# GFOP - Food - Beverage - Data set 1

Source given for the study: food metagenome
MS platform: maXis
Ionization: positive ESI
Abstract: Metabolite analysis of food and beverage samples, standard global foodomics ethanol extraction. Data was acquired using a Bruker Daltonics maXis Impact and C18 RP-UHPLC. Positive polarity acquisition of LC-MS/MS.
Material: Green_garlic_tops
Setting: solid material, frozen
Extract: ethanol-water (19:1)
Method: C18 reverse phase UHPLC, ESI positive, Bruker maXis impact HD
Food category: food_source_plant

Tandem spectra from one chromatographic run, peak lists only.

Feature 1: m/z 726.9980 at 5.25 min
185.0040	3
269.0042	13
270.0108	6
333.9534	3
374.9945	100
375.9977	14
376.9914	16

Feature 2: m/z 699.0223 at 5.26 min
111.9936	7
185.0036	32
200.9968	42
201.9979	5
203.0105	5
215.9667	6
216.9729	7
232.9702	10
241.0263	5
257.0050	54
258.0098	17
259.0024	6
305.9801	7
337.1034	3
347.0178	100
348.0182	19
349.0170	16
374.9945	4

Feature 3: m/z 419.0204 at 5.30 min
111.0269	5
142.9956	5
185.0033	100
186.0080	11
186.9993	6
203.0140	21
216.9760	21
225.0378	5
257.0071	18
259.0008	6
288.9703	6
330.0139	5

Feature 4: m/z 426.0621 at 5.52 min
67.0569	8
73.0124	9
79.0545	10
81.0701	6
102.9654	100
103.9729	14
104.9599	11
111.0238	43
145.0119	10
185.0026	6
186.9997	6
208.0380	10
210.0524	14
231.0604	5
248.0724	6
250.0834	31

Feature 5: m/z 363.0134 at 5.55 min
139.0167	3
153.0341	6
185.0035	100
186.0065	7
186.9964	11
203.0118	13
216.9774	7
257.0054	9
288.9947	4

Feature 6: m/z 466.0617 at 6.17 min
67.0544	5
73.0117	11
102.9668	100
103.9735	21
104.9619	6
111.0252	43
112.0327	8
126.0526	5
145.0112	14
158.0252	6
271.0580	5

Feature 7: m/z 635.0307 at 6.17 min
110.9842	6
111.9946	24
142.9580	37
143.9640	6
160.9673	3
166.9938	3
168.0021	6
224.0234	8
257.0080	10
287.9697	25
288.9741	5
289.9676	5
329.0085	100
330.0145	20
331.0058	15

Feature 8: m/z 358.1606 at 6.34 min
98.9743	11
131.0005	31
147.0283	14
149.0092	41
155.0272	11
156.0340	100
167.0208	26
170.9945	16
177.0043	14
189.0037	10
191.0227	14
203.0221	15
217.0396	10
219.0179	11
228.0562	26
237.0581	10
277.1369	28
293.0543	19
311.0623	36
317.1783	14
335.1831	15
358.1638	22

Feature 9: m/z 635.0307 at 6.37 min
149.0614	4
151.0219	3
215.9681	4
223.0231	4
254.9904	8
257.0067	64
258.0110	12
259.0045	10
275.0134	5
287.9729	17
329.0084	100
330.0128	21
331.0040	15

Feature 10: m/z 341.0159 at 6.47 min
73.0108	6
99.0271	4
111.0251	13
112.0324	6
113.0411	100
114.0441	6
115.0390	4
130.0430	5
142.9971	6
145.0119	18
161.0076	6
176.9836	7

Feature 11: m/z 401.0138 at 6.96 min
142.9596	12
145.0137	4
296.2919	100
297.2952	23

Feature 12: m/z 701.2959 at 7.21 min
184.0733	4
313.2704	3
519.2367	5
573.4901	10
574.4896	7
575.4029	4
575.5107	5
577.2742	6
595.2888	34
596.2919	11
610.2981	3
620.2978	31
621.3004	17
623.2933	5
624.2959	6
637.2975	100
638.3044	63
639.3049	12
640.3056	5
699.3583	3
701.2966	27

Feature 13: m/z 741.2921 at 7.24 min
478.1983	5
533.2185	3
534.2169	3
575.2653	7
578.2535	5
602.2507	4
606.2512	3
609.2691	5
610.2783	13
611.2779	5
634.2755	46
635.2777	27
636.2834	8
638.2690	100
639.2723	34
640.2742	6
651.2714	8
652.2792	4
700.2509	16
701.2520	8
702.2535	4

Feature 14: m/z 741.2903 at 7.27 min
365.1332	5
478.1960	4
533.2190	5
575.2589	4
578.2557	4
579.2502	4
609.2682	9
610.2745	14
611.2850	5
634.2735	46
635.2798	20
636.2817	6
638.2720	100
639.2721	47
640.2768	9
651.2839	6
700.2548	17
701.2598	11

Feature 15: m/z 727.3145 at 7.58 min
423.2138	3
464.2162	4
564.2714	4
595.2875	6
596.2977	7
599.5038	5
624.2929	100
625.2974	44
626.2998	9
637.2993	5
686.2745	27
687.2764	12
688.2819	5

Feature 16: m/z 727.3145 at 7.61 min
464.2189	5
496.2429	3
564.2709	6
595.2910	6
596.2946	7
624.2924	100
625.2947	39
626.2997	9
637.3016	4
686.2762	24
687.2786	12
688.2712	4

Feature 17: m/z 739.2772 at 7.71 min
562.2548	4
590.2476	5
591.2517	3
599.5103	4
608.2626	12
609.2611	6
610.2828	3
618.2424	4
622.2711	11
623.2853	4
636.2519	5
640.2538	3
650.2707	100
651.2758	36
652.2781	11
653.2769	3
681.2341	8
682.2391	4
698.2406	36
699.2431	11
700.2415	4
737.5020	39

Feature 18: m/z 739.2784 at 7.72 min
149.0045	4
590.2424	6
591.2543	8
599.5089	4
608.2599	21
609.2660	8
622.2697	17
623.2834	6
636.2616	7
640.2546	5
650.2710	100
651.2747	41
652.2706	10
681.2444	4
698.2434	25
699.2424	17
700.2498	6
737.4376	8
737.4961	27
739.2747	5

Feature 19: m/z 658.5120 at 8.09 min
89.0598	56
133.0860	100
134.0911	14
164.0103	9
177.1123	80
221.1401	11
226.1809	11
415.2531	12
459.2826	64
460.2809	21
498.4185	9
505.2929	11
519.4016	67
520.4029	22
539.3106	10
597.3535	26
598.3556	13
617.3834	20
618.3799	9
655.3948	45
656.4001	34
658.5112	20

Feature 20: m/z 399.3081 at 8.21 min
175.0164	15
231.0792	6
311.2925	5
399.3076	100

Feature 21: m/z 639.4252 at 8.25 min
147.1163	18
155.0097	6
165.1291	7
183.0391	20
201.0547	6
239.1639	12
239.2357	7
257.1737	7
313.2730	37
467.3729	5
495.4036	100
496.4084	23
497.4183	6
513.4152	16
514.4158	9
621.2261	7
637.2996	13

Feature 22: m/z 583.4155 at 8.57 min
89.0622	6
133.0854	16
165.0928	9
177.1145	5
195.1189	5
209.1420	5
221.1517	7
558.0131	11
567.4515	5
581.3129	7
581.3680	100

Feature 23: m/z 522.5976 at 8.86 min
270.3152	5
522.5981	100

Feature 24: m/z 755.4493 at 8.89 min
137.0591	13
184.0727	100
185.0763	4
231.1749	3
249.1840	6
277.1786	34
278.1835	4
335.2557	6
351.2198	6
611.4329	30
612.4349	14
629.5472	4

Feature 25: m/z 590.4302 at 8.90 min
117.0918	9
175.1343	8
460.2241	8
505.2224	8
533.2549	100
534.2593	36
565.2756	11
588.5495	8

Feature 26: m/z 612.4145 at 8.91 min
159.1124	5
389.2472	5
447.2990	7
539.2362	9
612.4131	100

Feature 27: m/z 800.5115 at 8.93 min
137.0594	11
184.0728	38
231.1724	3
249.1840	16
277.1800	90
278.1837	13
279.1854	3
295.1873	7
306.2821	10
320.2253	6
337.2694	3
351.2160	6
613.4481	100
614.4510	50
615.4586	9
659.4878	47
660.4948	21
661.5021	5
754.4664	9
755.4794	5
800.5088	11

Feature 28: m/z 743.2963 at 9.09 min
148.9986	18
195.0013	7
575.5106	7
595.2966	33
596.2970	12
599.5059	19
600.5095	6
603.5384	15
615.5405	7
621.4844	7
624.2967	23
625.2940	10
637.3039	100
638.3085	80
639.3181	20
658.2299	18
659.2321	13
669.2761	10
702.2566	57
703.2570	31
704.2560	9
743.2950	90

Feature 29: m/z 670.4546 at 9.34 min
261.2295	3
389.2501	4
573.4915	4
575.5044	10
576.5116	3
667.4001	6
670.4586	100

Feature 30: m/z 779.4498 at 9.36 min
148.9975	8
184.0746	38
249.1877	4
277.1820	7
317.1774	4
318.1733	4
335.1847	6
373.1997	5
467.2484	4
499.1984	4
589.4501	3
599.4990	6
635.4302	7
651.5352	5
653.4422	100
654.4434	44
655.4514	11
656.4521	4
671.4472	5
672.4537	4
761.4390	4
779.4493	92

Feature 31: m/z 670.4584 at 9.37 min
283.2525	4
573.4905	10
575.5037	8
621.4212	5
667.4064	10
670.4579	100

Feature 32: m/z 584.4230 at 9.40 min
119.0856	35
121.1005	16
133.0999	29
145.1009	39
147.1165	19
157.1013	21
159.1163	35
165.0902	29
171.1175	18
173.1321	26
175.1481	20
183.1185	16
203.1443	17
209.1325	22
211.1490	21
221.1530	70
352.2410	66
353.2439	17
404.3087	24
491.3560	22
504.3605	100
505.3661	37

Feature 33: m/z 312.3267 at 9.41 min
88.0772	11
312.3260	100

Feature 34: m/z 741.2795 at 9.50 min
195.0039	12
548.2750	4
549.4888	6
576.2732	5
599.5061	12
600.5114	4
601.5205	5
603.5335	4
608.2993	29
609.3044	12
615.5339	3
617.5517	5
626.2543	5
636.2963	100
637.2950	42
638.3046	8
700.2412	4
741.2774	32

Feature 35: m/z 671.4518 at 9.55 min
109.1000	3
125.0969	3
173.1353	3
239.2373	4
313.2798	3
335.1812	21
336.1886	7
391.2090	12
397.2252	4
483.3727	4
542.3905	6
543.3970	4
547.3998	4
573.4919	6
575.5049	9
576.5074	2
577.5054	3
668.3954	9
669.3322	4
669.4042	4
671.4514	100

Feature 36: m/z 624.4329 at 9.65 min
477.9909	4
497.4211	5
540.0073	10
558.0179	4
622.0303	100

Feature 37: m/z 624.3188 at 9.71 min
561.2881	24
562.2913	10
593.2793	4
621.3096	100
622.0297	6
622.3126	51

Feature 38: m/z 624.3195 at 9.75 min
540.0078	7
561.2881	23
562.2909	10
593.2784	3
621.3090	100
622.0303	79
622.3123	48

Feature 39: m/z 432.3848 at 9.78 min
109.1008	100
110.1044	11
121.0644	25
122.0702	6
432.3860	5

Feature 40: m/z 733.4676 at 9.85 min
137.0597	31
183.0408	4
203.1806	4
231.1751	11
239.2361	3
249.1848	17
250.1896	4
277.1801	95
278.1827	17
295.1899	7
313.2744	14
351.2181	8
589.4471	100
590.4518	35
591.4555	12
604.5381	7
607.4595	7
608.4603	4

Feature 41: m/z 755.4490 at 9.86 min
148.9977	8
184.0738	44
277.1790	4
317.1731	5
335.1809	6
335.2599	6
351.2186	4
373.1971	4
415.2280	3
499.2069	5
573.4959	9
626.5296	3
629.4408	91
629.5512	11
630.4445	42
630.5438	6
631.4479	9
637.2971	4
647.4498	6
648.4477	3
752.5305	3
755.4490	100

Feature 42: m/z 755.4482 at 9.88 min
148.9973	7
184.0736	43
277.1768	4
313.2771	4
317.1730	6
317.2501	3
335.1819	7
373.1992	7
373.2743	3
415.2197	4
499.2113	4
573.4857	7
626.5310	4
629.4394	100
629.5494	12
630.4442	44
630.5495	8
631.4473	7
647.4541	6
648.4509	4
752.5351	4
755.4484	100

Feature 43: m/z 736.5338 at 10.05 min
137.0621	11
147.1187	3
148.9958	4
164.9705	4
184.0745	14
231.1722	6
249.1868	7
277.1790	36
278.1837	7
313.2724	5
495.3984	3
549.4894	3
551.5028	3
589.4515	28
590.4520	9
591.4877	3
597.4905	5
599.5057	3
607.4595	3
611.4392	6
613.5149	3
736.5346	100

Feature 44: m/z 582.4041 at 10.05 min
185.1319	2
221.1565	2
558.0199	9
559.0218	3
579.3500	6
579.4432	2
580.3818	2
582.4047	100

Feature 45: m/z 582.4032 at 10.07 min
109.1145	4
119.0874	4
173.1503	3
475.9925	5
558.0168	12
579.3511	11
580.3425	4
582.4042	100

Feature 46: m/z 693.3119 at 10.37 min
551.2125	100
552.2147	38
553.2169	12
592.2509	9
593.2563	3
637.2501	15
638.2501	7
652.2733	32
653.2723	14
654.2735	3
693.3113	60

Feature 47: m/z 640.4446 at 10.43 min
115.1097	2
148.9973	1
231.1920	1
517.3858	2
640.4456	100

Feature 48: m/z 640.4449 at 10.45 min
173.1535	2
185.1361	1
283.2610	1
640.4456	100

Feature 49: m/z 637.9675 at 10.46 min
173.1548	100
231.1944	80

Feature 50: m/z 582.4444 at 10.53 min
119.0856	53
121.1006	30
131.0867	28
133.1010	44
137.0962	37
145.1015	100
147.1178	37
157.1003	56
159.1169	46
169.1014	29
171.1164	53
173.1325	41
175.1486	39
183.1166	38
185.1307	36
197.1317	50
199.1479	28
209.1327	45
211.1483	45
338.2599	47
430.3231	37
582.4471	28

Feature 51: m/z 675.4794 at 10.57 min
135.1186	3
147.0442	70
148.0485	7
261.2173	3
313.2633	4
314.2756	3
363.2133	40
364.2161	10
419.2415	20
420.2413	10
546.4692	3
547.3887	3
547.4387	4
551.5053	27
552.5057	4
574.4907	4
575.4990	9
675.4824	100

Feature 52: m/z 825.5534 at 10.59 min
101.0959	1
108.0854	2
117.0897	2
121.1023	1
124.0871	5
125.0850	2
157.1223	3
175.1326	4
335.2623	2
336.2569	1
363.3032	1
425.3132	1
519.2966	7
520.2866	2
547.3263	4
548.3298	1
573.4814	3
574.4933	2
577.5216	1
822.5425	1
823.5236	1
825.5500	100

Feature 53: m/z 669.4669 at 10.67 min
115.1109	3
147.0439	1
173.1516	3
261.2211	2
317.2450	2
545.4613	2
573.4899	4
574.4846	1
575.5041	1
666.7719	1
667.4030	9
669.4677	100

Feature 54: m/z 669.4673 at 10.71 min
117.0940	3
313.2750	3
545.4618	4
573.4867	14
574.4899	5
575.5081	4
667.3989	30
669.4650	100

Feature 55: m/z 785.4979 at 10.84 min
137.0597	21
183.0419	5
184.0728	11
231.1741	9
249.1853	19
250.1878	4
277.1798	91
278.1836	19
295.1855	8
337.2746	6
351.2160	8
597.4879	18
598.4937	9
599.5048	15
600.5073	5
601.5153	6
603.5353	7
613.4471	100
614.4515	47
615.4513	8
659.4889	26
660.4937	10

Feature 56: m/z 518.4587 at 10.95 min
151.0755	100
168.1031	10
515.3475	5
518.4584	8

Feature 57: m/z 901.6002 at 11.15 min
87.0442	3
157.1247	3
200.1211	2
203.1267	2
287.1881	3
417.2461	3
475.2884	6
533.3296	5
591.3740	9
592.3808	2
649.4211	5
650.4183	2
652.2655	3
707.4576	5
708.4615	4
765.4785	2
823.5373	4
824.5364	2
881.5814	2
899.1126	2
899.6297	3
901.5971	100

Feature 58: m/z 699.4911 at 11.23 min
95.0854	11
97.1026	6
135.1185	6
137.1399	6
148.9984	25
183.0395	6
239.2390	11
261.2210	7
313.2728	13
337.2725	6
443.2544	5
551.5151	14
571.4655	6
572.4749	6
573.4866	100
574.4940	37
575.5043	26
576.4999	12
577.5215	44
578.5185	8
599.5034	8
697.4796	8

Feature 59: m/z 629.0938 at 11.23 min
173.1329	3
318.3149	5
380.2486	3
396.3632	4
409.2623	4
447.2964	3
505.3363	5
563.3854	4
614.5254	10
621.4141	4
629.0941	100

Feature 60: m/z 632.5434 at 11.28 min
119.0846	9
133.1032	6
145.1008	8
173.1296	9
183.1178	6
318.3129	18
360.3281	24
396.3655	6
410.3747	6
422.3897	7
426.3760	8
540.4719	10
614.5368	12
615.5417	14
628.7567	9
629.0959	100
629.4297	71
629.5669	6
629.7637	39
630.1044	11
630.5645	8
632.5396	11

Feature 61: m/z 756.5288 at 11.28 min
109.1010	3
121.1028	2
147.1190	2
183.0404	2
189.0034	2
225.0376	2
231.1943	2
243.1772	3
313.2703	2
317.2474	9
318.2461	2
335.1539	3
373.2768	4
573.4875	4
587.4990	2
613.5192	3
627.5367	2
629.5482	9
630.5280	4
635.4669	2
753.5264	2
756.5295	100

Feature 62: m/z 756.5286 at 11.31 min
109.1015	2
148.9961	3
183.0405	2
185.1332	2
313.2782	2
317.2474	7
337.1668	2
373.2697	3
573.4945	5
575.5073	2
613.5062	2
627.5214	2
628.5220	2
629.5423	9
630.5371	3
635.5051	2
753.4833	2
756.5278	100

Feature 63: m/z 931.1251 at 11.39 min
87.0457	6
649.4124	6
650.4100	7
707.4592	5
762.5154	5
823.5518	5
931.1238	100
